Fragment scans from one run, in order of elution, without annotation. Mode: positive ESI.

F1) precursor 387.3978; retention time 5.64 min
150.1833(21) 152.1389(15) 192.1198(100) 193.1164(3) 194.1327(9) 196.1790(4) 269.1825(4) 277.1485(10) 328.1914(37) 369.3249(4)

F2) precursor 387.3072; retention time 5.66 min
150.1487(34) 152.1757(12) 192.1389(100) 194.1512(14) 196.1807(8) 269.1566(5) 277.1669(5) 328.1759(44) 345.1567(8)

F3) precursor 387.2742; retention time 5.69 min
150.1872(21) 192.1420(100) 194.1705(9) 196.2159(3) 269.1348(4) 277.2800(6) 286.1647(3) 310.1048(4) 328.1490(39) 345.2445(6)

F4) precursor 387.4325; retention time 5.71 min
150.1504(33) 192.1431(100) 193.1534(3) 194.1686(10) 269.1527(4) 277.1746(10) 311.1049(3) 328.1719(35)

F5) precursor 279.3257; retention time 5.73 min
149.1197(100) 201.1108(16) 205.0954(30) 219.1356(89) 220.2732(4)

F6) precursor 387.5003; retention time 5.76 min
150.1369(28) 152.1744(7) 192.1582(100) 194.1412(14) 196.1212(5) 277.2256(12) 328.2029(35) 345.2242(10)

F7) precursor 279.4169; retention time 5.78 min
149.1487(100) 201.0913(12) 205.1305(57) 219.0764(69) 261.0546(4)

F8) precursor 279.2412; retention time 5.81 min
149.1375(100) 201.1196(5) 205.1398(57) 219.1320(56)

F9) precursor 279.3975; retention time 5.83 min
149.1317(100) 201.1304(19) 204.7941(11) 205.1682(60) 219.1152(77) 223.0783(14)

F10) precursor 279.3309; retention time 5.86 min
149.1437(89) 161.1483(4) 201.0916(9) 205.1354(44) 219.1186(100) 223.2731(3)

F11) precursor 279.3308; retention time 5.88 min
149.1401(100) 201.0887(12) 205.1204(37) 219.1617(58) 237.2419(3) 251.1482(4)

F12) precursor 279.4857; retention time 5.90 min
149.1252(100) 187.0857(4) 191.1286(4) 201.1303(24) 205.1273(57) 219.0929(63) 223.1169(4)

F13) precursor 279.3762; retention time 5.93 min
149.1397(77) 167.2144(3) 201.1304(7) 205.1103(42) 215.1560(6) 219.1348(100) 223.2114(3) 251.1797(4)

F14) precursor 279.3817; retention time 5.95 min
149.1423(97) 167.1137(4) 191.2451(4) 201.1562(23) 205.1515(51) 219.1294(100)

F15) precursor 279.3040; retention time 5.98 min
149.1162(84) 201.1482(10) 205.1433(40) 219.1387(100) 223.1690(6) 237.1483(3)

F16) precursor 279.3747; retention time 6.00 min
149.1152(100) 201.1590(11) 205.0844(29) 219.1395(82)

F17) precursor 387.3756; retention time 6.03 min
122.1601(3) 150.1510(33) 152.1569(6) 192.1369(100) 194.1636(19) 269.1989(4) 328.1887(30) 345.2323(5)

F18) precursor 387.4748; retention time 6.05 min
150.1392(31) 192.1346(100) 193.1701(4) 194.1562(10) 196.1266(6) 269.1403(6) 310.1682(4) 311.1627(4) 328.1819(38) 345.2120(6)

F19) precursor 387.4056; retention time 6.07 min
150.1694(34) 152.1926(9) 192.1454(100) 194.1629(16) 196.1731(6) 286.1754(4) 328.1905(41) 345.2025(7)

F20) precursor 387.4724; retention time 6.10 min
150.1492(35) 152.1647(12) 192.1400(100) 194.1478(11) 196.1511(4) 328.2106(33) 345.1997(6)

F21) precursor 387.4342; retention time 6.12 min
123.1326(4) 150.1554(37) 152.1597(7) 192.1240(100) 194.1839(13) 196.1958(8) 269.1416(7) 286.1880(7) 328.2153(46) 345.2733(8)

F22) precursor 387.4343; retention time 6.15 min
150.1822(33) 152.1598(4) 192.1479(100) 193.1183(3) 194.1485(11) 269.1378(7) 286.1926(4) 328.1920(24) 345.2278(5)

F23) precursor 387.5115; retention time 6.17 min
150.1639(24) 152.1661(14) 192.1646(100) 194.1290(4) 196.1281(6) 269.1637(3) 286.1735(4) 328.2023(34) 345.2216(7)

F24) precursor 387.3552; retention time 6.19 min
150.1856(33) 152.1700(6) 192.1404(100) 194.1903(17) 196.1487(15) 328.1873(27) 345.2141(9)

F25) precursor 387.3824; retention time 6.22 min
150.1453(29) 152.1640(8) 192.1276(100) 194.1467(15) 269.1558(5) 286.1912(6) 310.1374(5) 328.1748(41) 345.1599(4)

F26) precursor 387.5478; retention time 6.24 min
122.1459(3) 150.1619(27) 152.1384(8) 192.1648(100) 194.1523(12) 196.1532(4) 269.1679(7) 286.1446(7) 328.1855(28) 329.1831(4) 345.2072(4)

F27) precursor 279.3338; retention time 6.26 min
149.1003(72) 201.1221(13) 205.1319(49) 219.1180(100)

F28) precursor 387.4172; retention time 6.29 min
150.1618(24) 152.1711(7) 192.1433(100) 194.1750(10) 269.1719(6) 286.2625(6) 328.1895(37) 345.1917(3)

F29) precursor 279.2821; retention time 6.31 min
149.1215(100) 201.1086(11) 205.1258(44) 219.1295(47)

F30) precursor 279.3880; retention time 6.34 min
149.0997(100) 191.1385(5) 201.2188(6) 205.1454(55) 207.1168(3) 219.1431(63) 223.0666(13) 225.0858(5) 261.2595(6)

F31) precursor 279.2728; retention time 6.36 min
149.1260(100) 165.0234(3) 191.1522(6) 201.0933(11) 205.0929(53) 219.0883(74) 219.2517(9) 223.2239(5) 243.2420(6) 261.2404(5)

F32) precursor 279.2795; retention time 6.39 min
149.1446(100) 201.1387(17) 205.1124(27) 219.1561(46)

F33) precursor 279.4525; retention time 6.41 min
149.1269(100) 191.2297(3) 201.1128(7) 205.1719(45) 219.1192(79)

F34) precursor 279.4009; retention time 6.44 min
149.1250(100) 167.0054(5) 201.1208(13) 205.1286(80) 219.0931(67) 223.1522(4) 261.2747(5)

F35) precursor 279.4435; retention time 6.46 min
149.1524(100) 187.1483(4) 201.1055(6) 205.1416(50) 206.0273(3) 219.1345(93) 223.1315(9) 243.1792(3)

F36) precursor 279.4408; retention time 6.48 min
149.1125(100) 191.1817(5) 201.1473(13) 205.1378(52) 219.1312(83) 223.1909(8)

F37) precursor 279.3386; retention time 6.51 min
149.1420(100) 173.1248(3) 201.0956(3) 205.1171(39) 219.1139(56)

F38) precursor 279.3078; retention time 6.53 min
149.1320(100) 201.1293(6) 205.1003(37) 219.1115(55)

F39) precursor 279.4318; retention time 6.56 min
149.0911(100) 167.1796(3) 201.1055(10) 205.1417(27) 219.1161(73)

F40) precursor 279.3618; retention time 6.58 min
149.1120(100) 201.1422(12) 201.8356(5) 205.1235(39) 219.0986(79) 223.1826(9) 243.2618(4) 260.9965(6)

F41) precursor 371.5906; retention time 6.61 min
147.1677(100) 240.9055(9) 241.2650(25) 259.2235(44) 353.1563(13) 354.7108(13) 355.1744(24)

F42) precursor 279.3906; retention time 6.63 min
149.1404(100) 201.1332(8) 205.1559(48) 219.1322(79) 223.0231(4) 233.2111(4) 243.0928(4)

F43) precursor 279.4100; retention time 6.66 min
149.0909(97) 191.1108(5) 201.0991(12) 204.1170(3) 205.1334(35) 219.1538(100) 260.2733(3) 264.2419(4)

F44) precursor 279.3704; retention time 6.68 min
149.1262(100) 191.2049(3) 201.0475(4) 204.7948(11) 205.1138(25) 215.1481(4) 219.1247(68) 223.0774(4)

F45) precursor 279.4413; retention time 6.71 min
149.1437(100) 201.1859(6) 205.1113(51) 219.1108(71) 223.1373(7)

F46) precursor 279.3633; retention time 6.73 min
149.1245(100) 165.0559(3) 167.1799(4) 201.1128(13) 205.1205(52) 219.1216(78) 223.1664(5)

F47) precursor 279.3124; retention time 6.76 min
149.1186(100) 163.0856(5) 191.2027(6) 201.1041(20) 205.1166(45) 219.1057(75) 233.1424(6)

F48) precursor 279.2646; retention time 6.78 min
149.1051(100) 167.0546(4) 201.1203(13) 205.1336(48) 219.1174(79) 222.1886(4) 261.2268(7)

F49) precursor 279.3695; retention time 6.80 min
149.1369(100) 167.1171(4) 187.1484(4) 201.1239(6) 205.1433(58) 215.2106(7) 219.1297(56) 220.0857(6) 223.2013(5)

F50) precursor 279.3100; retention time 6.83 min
137.1479(4) 149.1591(85) 201.1171(14) 205.1416(64) 219.1398(100) 223.1299(4)

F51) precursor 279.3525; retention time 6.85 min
149.1242(100) 191.2106(7) 201.0603(5) 205.1204(63) 219.1230(54) 220.0856(3) 250.2106(4)

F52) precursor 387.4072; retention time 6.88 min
150.1795(33) 152.1965(11) 192.1457(100) 194.1698(14) 269.1423(10) 277.2230(9) 286.0910(6) 310.2285(3) 311.1411(6) 328.1843(96) 329.1183(3) 345.1908(24)

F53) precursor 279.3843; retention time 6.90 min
149.1271(100) 190.9289(5) 201.1582(9) 205.1613(30) 215.0612(3) 219.1116(89) 261.2832(8)

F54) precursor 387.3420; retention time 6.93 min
150.1836(14) 152.1808(9) 192.1259(59) 194.1096(6) 269.1124(10) 277.2203(7) 286.1325(5) 310.2360(5) 328.1828(100) 345.1890(13) 369.3229(6)

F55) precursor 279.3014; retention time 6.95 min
149.1243(100) 190.9294(4) 191.1856(6) 201.0823(16) 204.7969(26) 205.1481(76) 215.0858(3) 219.1311(94) 233.1972(6) 276.9610(3)

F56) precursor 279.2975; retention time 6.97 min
149.1040(100) 155.1794(5) 201.1482(9) 205.1309(35) 217.0233(4) 219.1296(45) 223.1575(8) 261.1827(3)

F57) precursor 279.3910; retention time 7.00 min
149.1646(100) 201.1215(15) 205.1467(31) 219.1241(92)

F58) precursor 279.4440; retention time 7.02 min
149.1035(77) 201.1281(15) 205.1089(80) 219.1210(100) 243.2850(4)

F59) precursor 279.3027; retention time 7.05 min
149.1473(83) 201.0746(10) 205.1588(41) 219.1287(100) 223.0676(4)

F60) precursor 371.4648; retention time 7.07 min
113.0855(4) 172.2103(4) 177.1795(5) 241.2908(57) 259.2917(100) 299.8987(11) 315.3359(9) 355.0867(41)

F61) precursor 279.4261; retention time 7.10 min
149.1100(100) 173.1171(4) 201.2339(6) 205.1284(60) 219.1545(73) 223.1974(5) 261.3231(4)

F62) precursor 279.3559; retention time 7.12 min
149.1429(100) 201.0680(8) 205.1208(70) 219.1282(74) 223.2158(8)

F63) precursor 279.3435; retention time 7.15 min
149.1156(100) 201.1572(11) 205.1023(71) 215.2472(7) 219.1277(82) 223.1921(6)

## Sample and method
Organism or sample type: Chlosyne lacinia
Method: positive mode, ion trap
Extract: methanol:water 7:3
Title: C.lacinia e T. diversifolia
Keywords: LC-MS, Chlosyne lacinia, Tithonia diversifolia
